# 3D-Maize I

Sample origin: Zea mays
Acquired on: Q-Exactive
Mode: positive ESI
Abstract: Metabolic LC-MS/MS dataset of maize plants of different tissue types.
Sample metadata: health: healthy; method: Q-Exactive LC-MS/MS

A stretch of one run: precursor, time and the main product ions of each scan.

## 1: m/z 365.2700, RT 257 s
[
[81.071,3.7]
[90.978,6.9]
[109.103,2.6]
[123.118,6.0]
[126.053,26.8]
[202.109,3.4]
[240.236,13.5]
[262.215,16.8]
[263.220,3.4]
[307.272,27.9]
[308.279,7.0]
[321.244,2.6]
[347.264,7.8]
[365.271,100.0]
]

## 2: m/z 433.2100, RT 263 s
[
[81.071,3.3]
[83.050,6.7]
[111.046,14.0]
[129.056,4.1]
[155.070,100.0]
[156.076,8.7]
[173.081,24.4]
[217.107,14.3]
[389.180,7.2]
[390.191,3.1]
[433.206,31.9]
]

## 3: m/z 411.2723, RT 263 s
[
[78.973,1.0]
[81.071,4.4]
[87.045,1.3]
[123.118,1.8]
[133.104,1.1]
[202.110,2.5]
[230.226,1.2]
[365.272,1.4]
[411.271,100.0]
]

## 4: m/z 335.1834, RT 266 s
[
[81.071,4.4]
[84.082,2.2]
[95.087,3.0]
[105.072,1.9]
[109.102,2.1]
[123.118,6.6]
[133.067,1.8]
[202.110,3.1]
[281.807,2.1]
[335.188,100.0]
]

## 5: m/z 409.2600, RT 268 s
[
[81.071,4.3]
[84.082,3.6]
[95.087,4.2]
[109.102,3.9]
[119.087,2.8]
[123.119,13.8]
[202.109,4.5]
[226.032,3.2]
[299.097,3.2]
[317.703,2.9]
[409.264,100.0]
]

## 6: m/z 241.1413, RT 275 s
[
[81.071,7.4]
[87.045,28.2]
[93.071,3.1]
[95.087,8.4]
[121.103,6.9]
[135.045,3.6]
[158.083,11.0]
[172.097,41.8]
[173.100,19.1]
[186.224,7.7]
[209.060,88.0]
[210.063,17.0]
[223.170,10.1]
[241.141,100.0]
]

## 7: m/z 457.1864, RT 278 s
[
[133.065,100.0]
[134.068,9.6]
[457.193,11.9]
]

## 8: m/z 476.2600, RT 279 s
[
[81.034,3.5]
[129.055,3.8]
[133.065,100.0]
[134.068,10.6]
[151.075,4.0]
[279.123,8.2]
[297.133,37.3]
[298.142,7.6]
]

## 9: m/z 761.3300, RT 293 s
[
[158.999,22.7]
[170.999,18.2]
[184.073,24.9]
[189.010,24.2]
[219.021,19.7]
[261.028,38.5]
[279.039,35.7]
[293.054,70.7]
[317.180,28.7]
[321.049,100.0]
[437.106,23.8]
[437.201,23.1]
[455.108,33.2]
[715.320,35.3]
]

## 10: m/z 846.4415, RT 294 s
[
[107.086,4.7]
[119.086,100.0]
[120.089,8.8]
[135.080,28.6]
[281.138,5.7]
[415.211,17.8]
[416.215,5.4]
]

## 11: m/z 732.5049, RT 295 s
[
[282.279,17.2]
[283.283,3.5]
[300.290,19.7]
[301.293,4.5]
[318.300,100.0]
[319.303,20.8]
[437.194,6.8]
]

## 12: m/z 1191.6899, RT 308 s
[
[515.319,14.6]
[516.320,3.6]
[677.372,100.0]
[678.375,33.1]
]

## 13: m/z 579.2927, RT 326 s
[
[95.087,4.0]
[107.087,4.0]
[119.087,4.8]
[133.066,10.6]
[301.110,6.3]
[301.141,100.0]
[302.144,20.0]
]

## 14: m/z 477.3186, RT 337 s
[
[81.071,2.4]
[83.087,2.1]
[95.087,2.0]
[109.103,2.6]
[389.199,2.2]
[445.236,1.9]
[445.292,46.7]
[446.296,13.5]
[447.304,4.2]
[477.318,100.0]
]

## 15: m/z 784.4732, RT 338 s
[
[86.097,9.9]
[125.000,5.3]
[137.060,15.3]
[184.073,100.0]
[185.077,4.9]
[231.174,4.1]
[249.185,3.8]
[277.180,18.4]
[278.183,3.3]
[295.190,5.9]
[611.430,10.8]
[612.434,5.0]
[643.456,7.8]
[644.460,4.1]
]

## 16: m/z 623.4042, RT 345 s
[
[81.071,3.2]
[89.061,4.7]
[95.087,3.8]
[109.103,3.2]
[459.295,4.3]
[473.305,5.6]
[477.328,3.1]
[517.338,4.2]
[531.343,6.8]
[565.365,35.3]
[566.370,18.2]
[567.380,2.8]
[605.409,3.7]
[623.403,100.0]
]

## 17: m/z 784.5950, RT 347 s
[
[86.097,10.9]
[125.000,5.3]
[184.073,100.0]
[185.077,5.0]
[262.253,36.5]
[263.256,8.0]
[277.180,3.4]
[586.555,5.5]
[587.559,3.0]
]

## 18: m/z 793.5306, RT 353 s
[
[85.077,100.0]
[86.081,3.2]
[131.083,16.2]
[184.073,12.9]
]

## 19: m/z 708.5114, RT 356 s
[
[327.078,11.5]
[383.140,29.8]
[384.144,8.4]
[439.203,57.2]
[440.206,19.3]
[495.266,100.0]
[496.269,40.3]
[551.328,51.6]
[552.332,23.5]
[607.391,52.8]
[608.394,27.6]
[609.397,4.7]
[663.453,41.4]
[664.456,24.4]
]

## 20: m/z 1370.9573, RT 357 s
[
[327.077,3.9]
[383.141,16.0]
[384.143,4.2]
[439.203,46.8]
[440.206,11.8]
[495.266,100.0]
[496.269,27.4]
[551.328,55.4]
[552.332,18.9]
[607.391,52.1]
[608.394,18.2]
[663.453,82.6]
[664.457,35.1]
[708.511,7.7]
]

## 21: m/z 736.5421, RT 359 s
[
[75.100,91.5]
[81.071,21.3]
[95.087,11.7]
[236.150,36.1]
[304.263,78.4]
[305.273,26.1]
[311.294,100.0]
[335.264,30.4]
[439.205,14.6]
[474.390,25.7]
[495.276,29.5]
[496.278,9.5]
[520.438,40.2]
[607.401,12.2]
]

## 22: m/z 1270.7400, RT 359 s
[
[495.272,3.5]
[547.271,22.8]
[548.275,12.5]
[607.292,100.0]
[608.294,61.2]
[609.319,8.6]
]

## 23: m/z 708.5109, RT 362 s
[
[327.078,9.9]
[383.140,27.7]
[384.143,8.1]
[439.203,53.8]
[440.206,19.3]
[495.266,100.0]
[496.269,41.9]
[497.272,6.6]
[551.328,47.5]
[552.332,24.3]
[607.391,44.5]
[608.394,25.9]
[663.453,34.4]
[664.457,23.6]
]

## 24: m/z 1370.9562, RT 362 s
[
[327.077,4.3]
[383.140,17.6]
[439.203,47.4]
[440.207,9.6]
[495.266,100.0]
[496.269,28.0]
[551.328,56.8]
[552.331,18.8]
[607.391,51.1]
[608.394,18.7]
[663.453,74.1]
[664.456,33.5]
[708.511,7.2]
[709.516,3.4]
]

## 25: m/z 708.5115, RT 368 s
[
[327.078,10.4]
[383.140,28.7]
[384.144,7.9]
[439.203,57.5]
[440.207,20.1]
[495.266,100.0]
[496.269,40.7]
[551.328,53.3]
[552.331,27.1]
[607.391,52.5]
[608.394,26.6]
[663.453,43.3]
[664.457,26.3]
[665.460,4.9]
]

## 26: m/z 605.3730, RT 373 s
[
[85.077,100.0]
[86.081,4.5]
[87.045,4.6]
[95.087,4.3]
[131.083,13.2]
[177.127,8.7]
[207.102,4.9]
[263.164,6.5]
[439.202,6.0]
[495.265,16.6]
[551.328,7.5]
]

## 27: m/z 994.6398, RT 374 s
[
[133.087,4.7]
[251.050,21.1]
[279.752,4.5]
[307.109,65.2]
[308.118,8.8]
[363.172,100.0]
[364.182,23.9]
[419.235,47.0]
[420.243,14.4]
[447.233,4.4]
[475.298,49.7]
[476.308,20.2]
[520.353,84.5]
[521.368,24.3]
]

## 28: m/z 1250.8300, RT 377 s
[
[95.087,5.0]
[135.118,4.5]
[251.047,44.5]
[252.053,6.2]
[307.109,61.4]
[308.118,18.1]
[335.264,14.6]
[363.172,100.0]
[364.175,26.3]
[419.234,43.7]
[420.245,17.0]
[475.307,19.9]
[476.308,5.1]
[971.980,4.6]
]

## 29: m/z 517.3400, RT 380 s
[
[81.071,3.9]
[251.046,46.9]
[252.050,6.3]
[307.109,55.7]
[308.112,11.2]
[363.110,3.2]
[363.172,100.0]
[364.176,22.2]
[419.234,35.4]
[420.237,11.1]
[475.297,11.3]
[476.303,3.7]
]

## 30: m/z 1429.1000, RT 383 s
[
[121.103,4.7]
[250.253,8.0]
[262.227,4.9]
[262.253,100.0]
[263.256,26.8]
[280.264,8.0]
[504.485,4.2]
[516.477,20.4]
[517.482,13.2]
[518.490,6.1]
[534.487,18.3]
[535.491,7.7]
[696.542,11.7]
[697.544,7.5]
]

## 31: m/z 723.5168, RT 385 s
[
[81.071,3.7]
[95.087,3.2]
[107.087,2.5]
[262.254,4.1]
[335.259,5.0]
[371.255,17.3]
[372.266,4.9]
[389.274,2.5]
[427.280,7.5]
[445.293,5.0]
[705.506,46.8]
[706.510,27.8]
[707.520,4.4]
[723.517,100.0]
]

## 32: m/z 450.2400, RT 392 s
[
[81.071,6.3]
[83.050,4.1]
[83.086,4.7]
[95.087,5.9]
[111.044,12.3]
[155.070,100.0]
[156.076,10.0]
[173.081,22.8]
[187.078,13.0]
[217.107,13.9]
[225.095,7.3]
[389.188,10.8]
[433.207,88.1]
[434.210,24.3]
]

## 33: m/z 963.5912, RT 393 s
[
[81.071,3.7]
[85.030,8.8]
[91.040,4.1]
[93.071,3.3]
[109.103,3.3]
[127.041,3.6]
[405.146,10.2]
[519.296,4.6]
[681.345,19.2]
[683.371,9.4]
[685.386,5.4]
[687.275,3.4]
[801.563,4.6]
[963.598,100.0]
]

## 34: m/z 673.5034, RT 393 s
[
[81.071,6.8]
[85.077,2.4]
[95.087,7.9]
[97.102,2.2]
[107.087,2.7]
[109.103,6.8]
[121.103,2.7]
[333.168,3.9]
[333.203,26.0]
[334.210,3.5]
[389.231,17.5]
[390.240,2.8]
[657.536,10.1]
[673.501,100.0]
]

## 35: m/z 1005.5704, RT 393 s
[
[81.071,3.3]
[519.304,9.9]
[659.358,15.1]
[681.346,25.9]
[682.362,9.4]
[937.585,100.0]
[938.589,66.9]
[939.605,13.3]
]

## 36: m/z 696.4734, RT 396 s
[
[383.141,49.0]
[437.188,27.1]
[439.203,60.7]
[455.198,21.8]
[493.249,34.8]
[495.265,27.4]
[511.261,100.0]
[512.264,36.2]
[567.323,66.2]
[568.326,26.3]
[623.385,72.3]
[624.388,38.2]
[679.448,57.4]
[680.451,29.4]
]

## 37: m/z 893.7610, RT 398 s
[
[81.071,3.7]
[149.098,4.5]
[163.114,12.2]
[165.091,72.7]
[166.096,3.8]
[177.092,4.6]
[191.109,9.3]
[205.124,5.4]
[411.370,3.4]
[429.373,100.0]
[430.376,33.8]
]

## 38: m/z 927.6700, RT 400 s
[
[79.056,5.6]
[81.071,9.6]
[91.055,3.6]
[93.071,10.0]
[95.087,9.7]
[105.071,4.0]
[121.102,4.9]
[133.103,4.7]
[333.210,41.7]
[334.212,4.8]
[626.749,3.1]
[649.443,28.6]
[650.459,5.4]
[927.669,100.0]
]

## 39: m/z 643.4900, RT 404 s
[
[81.071,4.5]
[95.087,7.9]
[107.086,3.3]
[109.102,3.7]
[217.125,3.5]
[347.189,3.4]
[365.150,5.0]
[365.193,100.0]
[366.197,19.3]
[367.209,28.9]
[373.242,3.2]
[623.283,3.1]
[643.490,83.7]
]

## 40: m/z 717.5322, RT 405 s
[
[264.273,14.1]
[387.251,28.2]
[388.260,6.9]
[443.277,12.6]
[455.204,7.0]
[461.296,7.2]
[497.279,24.1]
[498.282,8.7]
[631.455,13.9]
[632.458,9.4]
[661.374,6.4]
[699.517,21.2]
[700.520,11.3]
[717.529,100.0]
]

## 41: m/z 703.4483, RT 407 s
[
[81.071,7.2]
[95.087,7.6]
[109.102,4.0]
[483.237,8.2]
[575.517,8.2]
[635.369,5.0]
[635.464,100.0]
[636.467,45.2]
[637.486,9.6]
[645.377,4.0]
[671.383,58.5]
[672.386,29.7]
[673.394,5.7]
]

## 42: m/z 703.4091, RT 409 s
[
[427.189,4.0]
[483.237,11.7]
[484.237,4.6]
[575.506,3.5]
[645.365,11.8]
[646.376,8.5]
[671.383,100.0]
[672.387,57.0]
[673.402,6.3]
[685.403,9.4]
[686.410,6.6]
]

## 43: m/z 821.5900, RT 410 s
[
[81.071,1.9]
[109.102,2.2]
[158.120,2.5]
[169.049,2.5]
[221.157,1.8]
[392.224,6.3]
[545.349,5.3]
[563.358,2.5]
[603.393,2.1]
[604.389,2.3]
[763.528,1.8]
[803.587,2.4]
[805.589,1.9]
[821.593,100.0]
]

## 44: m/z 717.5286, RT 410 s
[
[279.162,4.1]
[313.279,3.1]
[349.204,4.3]
[387.251,50.2]
[388.255,15.1]
[443.277,14.4]
[444.288,4.5]
[461.286,10.7]
[462.299,3.6]
[535.396,12.8]
[699.516,19.9]
[700.520,11.6]
[701.540,3.8]
[717.528,100.0]
]

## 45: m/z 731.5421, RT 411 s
[
[81.071,2.2]
[95.087,1.9]
[313.280,3.2]
[369.240,12.8]
[387.251,5.8]
[401.274,3.7]
[419.276,7.7]
[457.302,5.3]
[475.303,16.1]
[476.317,5.3]
[497.286,4.0]
[713.529,6.7]
[714.552,1.9]
[731.543,100.0]
]

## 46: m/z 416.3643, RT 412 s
[
[150.068,26.1]
[151.075,100.0]
[152.079,14.1]
[164.083,4.3]
[177.091,8.0]
[191.107,29.8]
[192.110,5.6]
[205.122,4.4]
[416.365,70.6]
]

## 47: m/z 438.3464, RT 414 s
[
[75.102,2.8]
[81.071,4.2]
[82.074,3.1]
[83.087,6.9]
[95.087,13.5]
[97.103,4.1]
[98.060,3.0]
[109.103,13.3]
[123.118,2.9]
[172.052,7.3]
[423.429,15.2]
[438.347,100.0]
]

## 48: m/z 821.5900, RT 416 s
[
[81.071,1.4]
[85.077,1.3]
[96.020,5.6]
[97.027,1.8]
[147.043,4.9]
[156.041,1.2]
[169.047,11.8]
[211.097,1.3]
[253.144,1.1]
[259.169,1.9]
[392.217,21.1]
[393.222,8.1]
[394.226,1.1]
[821.591,100.0]
]

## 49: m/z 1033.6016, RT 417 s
[
[81.071,3.3]
[97.030,4.4]
[335.267,3.0]
[347.100,3.9]
[405.143,5.1]
[421.136,3.2]
[519.302,3.9]
[681.344,25.6]
[682.365,10.4]
[687.409,11.3]
[688.406,4.1]
[965.616,100.0]
[966.621,88.6]
[967.644,12.0]
]

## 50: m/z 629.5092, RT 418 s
[
[81.071,6.1]
[95.087,6.2]
[107.087,4.1]
[109.103,5.1]
[264.273,6.6]
[282.279,13.0]
[349.198,13.0]
[350.201,12.6]
[351.214,100.0]
[352.218,21.5]
[353.229,16.1]
[387.289,11.2]
[610.591,6.4]
[611.591,6.4]
]

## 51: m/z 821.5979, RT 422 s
[
[95.087,2.5]
[133.130,2.2]
[147.042,1.9]
[156.041,2.3]
[158.118,3.7]
[169.049,8.8]
[195.102,2.1]
[195.175,1.7]
[392.223,11.5]
[393.226,3.3]
[656.556,11.7]
[803.612,10.0]
[804.610,3.3]
[821.595,100.0]
]

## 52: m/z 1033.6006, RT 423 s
[
[97.030,3.7]
[405.145,9.3]
[421.133,3.7]
[519.302,10.9]
[681.345,24.0]
[682.366,11.3]
[687.398,16.6]
[965.615,100.0]
[966.620,62.3]
[967.634,12.1]
]

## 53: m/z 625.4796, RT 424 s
[
[95.087,3.2]
[165.091,8.1]
[221.118,3.5]
[261.146,43.5]
[262.149,6.8]
[347.123,3.3]
[347.144,4.7]
[347.183,100.0]
[348.186,24.0]
[349.198,58.2]
[625.479,37.3]
]

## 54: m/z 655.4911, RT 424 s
[
[81.071,5.0]
[83.087,2.1]
[85.102,2.2]
[95.087,6.0]
[109.102,1.9]
[264.268,9.1]
[282.279,15.9]
[300.293,2.0]
[315.193,32.3]
[316.196,8.6]
[371.219,16.1]
[372.231,5.1]
[638.608,15.6]
[655.490,100.0]
]

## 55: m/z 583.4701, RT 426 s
[
[193.120,100.0]
[194.123,11.9]
[237.110,25.6]
[238.113,3.5]
[583.469,8.5]
]

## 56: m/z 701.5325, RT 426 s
[
[95.087,2.7]
[313.279,4.4]
[333.210,3.3]
[371.255,13.8]
[372.267,3.9]
[427.284,13.6]
[428.295,4.7]
[445.301,5.3]
[683.521,56.5]
[684.526,30.1]
[685.544,4.3]
[701.532,100.0]
]

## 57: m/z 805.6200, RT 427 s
[
[109.103,2.4]
[110.843,1.6]
[128.148,1.5]
[146.982,2.5]
[165.093,3.1]
[174.131,1.9]
[183.953,1.8]
[207.039,1.9]
[382.911,2.0]
[388.810,2.0]
[405.230,3.7]
[531.420,1.9]
[737.549,2.6]
[805.609,100.0]
]

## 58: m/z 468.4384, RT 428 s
[
[81.071,4.6]
[85.066,5.1]
[95.087,4.3]
[102.092,17.3]
[123.119,5.7]
[165.091,9.0]
[311.294,47.1]
[312.298,13.1]
[328.321,12.6]
[368.352,62.8]
[369.355,19.7]
[430.380,27.2]
[451.460,4.6]
[468.441,100.0]
]

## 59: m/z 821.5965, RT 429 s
[
[151.076,2.4]
[158.120,3.6]
[392.222,2.0]
[609.437,3.4]
[610.439,2.8]
[621.028,2.1]
[656.553,8.4]
[657.560,2.8]
[683.858,2.6]
[740.155,2.2]
[745.548,2.9]
[803.610,8.6]
[804.604,6.4]
[821.600,100.0]
]

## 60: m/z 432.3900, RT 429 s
[
[136.088,4.2]
[155.070,5.1]
[163.112,3.5]
[164.083,32.2]
[165.091,100.0]
[166.094,64.5]
[167.071,3.1]
[167.097,16.2]
[177.091,3.1]
[205.122,8.8]
[206.126,9.8]
[207.128,3.2]
[432.387,45.3]
]

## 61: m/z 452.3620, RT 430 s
[
[186.066,8.6]
[187.037,56.4]
[187.075,7.6]
[188.040,3.1]
[188.078,2.1]
[452.362,100.0]
]

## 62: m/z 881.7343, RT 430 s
[
[186.068,3.3]
[187.036,11.8]
[329.029,4.1]
[452.302,4.3]
[452.362,100.0]
[453.372,30.2]
[605.235,7.9]
]

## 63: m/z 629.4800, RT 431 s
[
[165.091,10.5]
[306.125,8.6]
[319.224,10.1]
[351.214,37.7]
[352.218,8.9]
[362.187,23.2]
[418.250,42.6]
[419.254,8.7]
[474.313,100.0]
[475.317,30.1]
[530.376,42.9]
[531.380,19.9]
[586.438,43.1]
[587.443,19.3]
]

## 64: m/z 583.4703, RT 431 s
[
[193.120,100.0]
[194.123,12.0]
[237.110,21.0]
[238.117,4.0]
[430.387,4.1]
[583.469,30.0]
]

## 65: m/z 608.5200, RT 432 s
[
[81.070,3.5]
[111.044,6.7]
[137.060,43.5]
[138.063,4.0]
[165.091,3.7]
[203.179,6.0]
[231.174,10.9]
[249.185,11.1]
[277.180,100.0]
[278.183,21.8]
[295.190,47.8]
[296.193,10.5]
[331.188,7.2]
]

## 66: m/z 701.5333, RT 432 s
[
[91.059,2.8]
[112.087,5.6]
[339.160,3.6]
[357.171,3.0]
[371.256,12.7]
[372.266,2.7]
[427.283,9.3]
[428.294,3.1]
[445.291,7.2]
[645.379,3.9]
[683.521,35.7]
[684.525,18.2]
[685.540,3.2]
[701.532,100.0]
]

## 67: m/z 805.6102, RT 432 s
[
[95.087,0.8]
[121.102,0.7]
[134.134,0.6]
[146.983,1.1]
[269.714,0.6]
[405.232,2.3]
[503.214,0.7]
[627.856,0.7]
[655.541,4.2]
[656.559,2.7]
[775.703,0.7]
[787.605,0.8]
[788.487,0.7]
[805.609,100.0]
]

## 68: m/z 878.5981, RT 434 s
[
[589.349,8.5]
[590.350,5.8]
[810.605,100.0]
[811.609,61.9]
[812.629,9.4]
[845.590,6.5]
[846.598,6.7]
[878.605,28.8]
]

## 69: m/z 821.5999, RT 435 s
[
[95.087,3.0]
[107.087,2.5]
[151.077,3.0]
[158.119,2.4]
[331.269,8.7]
[395.191,10.1]
[422.355,3.9]
[655.554,4.0]
[656.559,9.2]
[661.549,6.7]
[803.604,9.0]
[804.608,3.9]
[805.607,3.1]
[821.604,100.0]
]

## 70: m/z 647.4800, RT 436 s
[
[315.194,8.3]
[333.166,4.6]
[333.203,100.0]
[334.207,17.8]
[535.336,8.7]
[591.407,4.9]
[608.433,5.4]
[611.501,43.9]
[612.504,17.8]
[647.482,7.3]
]

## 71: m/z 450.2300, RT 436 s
[
[83.050,5.6]
[83.087,3.3]
[95.087,3.6]
[111.046,10.4]
[127.077,7.3]
[129.056,3.1]
[155.070,100.0]
[156.076,8.8]
[173.083,22.2]
[217.110,19.0]
[389.188,12.1]
[433.207,86.6]
[434.210,21.0]
]

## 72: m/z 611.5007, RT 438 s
[
[333.203,100.0]
[334.207,23.5]
[335.182,39.2]
[611.501,41.2]
]

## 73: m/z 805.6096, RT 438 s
[
[146.984,1.5]
[217.951,0.5]
[405.229,0.8]
[463.360,0.6]
[655.542,3.6]
[656.558,2.6]
[657.556,0.6]
[777.641,0.6]
[787.618,0.5]
[788.612,0.8]
[805.610,100.0]
]

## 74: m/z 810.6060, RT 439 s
[
[81.071,0.7]
[95.087,0.6]
[109.102,0.5]
[262.256,0.7]
[313.273,4.2]
[500.320,2.6]
[551.513,1.9]
[630.556,0.6]
[810.606,100.0]
]

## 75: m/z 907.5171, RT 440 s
[
[495.167,20.6]
[496.167,13.0]
[497.184,7.7]
[541.208,19.0]
[542.212,9.8]
[569.203,100.0]
[570.206,55.7]
[571.207,16.8]
[597.198,22.4]
[598.198,9.8]
[628.216,40.4]
[629.221,64.9]
[630.222,37.6]
[631.235,10.6]
]

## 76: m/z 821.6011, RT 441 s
[
[93.071,1.7]
[95.087,1.6]
[395.186,5.6]
[560.909,1.6]
[655.559,1.9]
[803.603,2.4]
[821.597,100.0]
]

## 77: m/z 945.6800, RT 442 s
[
[79.055,3.8]
[81.071,9.8]
[93.071,11.8]
[95.087,7.9]
[107.087,3.9]
[109.102,4.0]
[121.102,3.7]
[133.103,3.8]
[351.214,45.2]
[352.224,8.0]
[667.456,32.8]
[668.457,15.2]
[810.621,10.7]
[945.678,100.0]
]

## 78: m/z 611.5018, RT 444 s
[
[315.192,6.8]
[333.166,4.7]
[333.203,100.0]
[334.207,22.1]
[335.188,11.2]
[611.502,43.4]
]

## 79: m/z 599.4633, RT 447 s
[
[95.087,3.9]
[191.104,100.0]
[192.108,12.9]
[209.118,17.1]
[229.005,6.1]
[253.104,27.4]
[254.112,6.0]
[599.461,30.9]
]

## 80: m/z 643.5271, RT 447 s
[
[365.230,100.0]
[366.233,23.5]
[643.527,35.4]
]

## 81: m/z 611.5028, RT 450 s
[
[333.167,5.7]
[333.203,100.0]
[334.207,21.2]
[335.182,17.8]
[611.502,40.9]
]

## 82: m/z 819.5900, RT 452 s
[
[177.090,5.2]
[363.195,13.1]
[391.217,8.3]
[431.264,2.9]
[463.291,3.1]
[499.324,2.7]
[531.354,6.9]
[583.382,3.5]
[655.552,5.9]
[656.560,3.5]
[801.581,22.9]
[802.584,21.2]
[803.603,5.9]
[819.589,100.0]
]

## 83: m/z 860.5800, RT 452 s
[
[482.319,3.6]
[635.464,8.2]
[792.595,100.0]
[793.599,60.2]
[794.602,12.4]
]

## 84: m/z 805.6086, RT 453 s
[
[81.071,1.1]
[86.098,1.1]
[107.909,0.9]
[139.957,0.9]
[146.983,1.5]
[151.035,1.0]
[379.191,1.0]
[623.507,2.9]
[640.563,3.3]
[655.553,2.0]
[656.549,1.5]
[787.594,1.3]
[805.607,100.0]
]

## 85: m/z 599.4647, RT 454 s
[
[191.104,100.0]
[192.108,12.0]
[209.115,9.0]
[253.105,20.8]
[254.109,3.3]
[323.183,4.1]
]

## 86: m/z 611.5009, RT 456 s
[
[315.195,4.7]
[333.203,100.0]
[334.207,21.0]
[335.219,10.4]
[611.500,32.1]
]

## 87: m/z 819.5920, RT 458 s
[
[158.120,7.7]
[295.136,4.0]
[363.198,2.9]
[377.215,2.3]
[391.215,3.3]
[463.289,2.3]
[583.389,3.2]
[655.550,6.6]
[774.582,12.5]
[787.579,2.7]
[801.577,18.3]
[802.576,12.1]
[803.607,3.3]
[819.593,100.0]
]

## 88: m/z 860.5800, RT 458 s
[
[635.464,10.1]
[792.383,3.2]
[792.596,100.0]
[793.599,62.1]
[794.600,10.4]
]

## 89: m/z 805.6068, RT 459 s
[
[86.098,1.9]
[95.087,2.1]
[140.077,1.3]
[146.984,6.4]
[194.904,1.5]
[219.873,1.6]
[283.268,1.5]
[402.943,1.7]
[460.780,1.6]
[540.468,1.6]
[548.077,1.6]
[624.587,1.7]
[746.484,2.1]
[805.606,100.0]
]

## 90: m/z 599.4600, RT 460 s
[
[191.104,100.0]
[192.110,10.7]
[209.115,6.7]
[229.001,9.0]
[253.105,20.7]
]

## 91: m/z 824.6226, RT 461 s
[
[95.086,1.2]
[114.058,0.7]
[121.989,0.8]
[218.054,0.8]
[301.012,0.9]
[369.341,3.1]
[385.776,0.9]
[500.326,2.9]
[824.622,100.0]
]
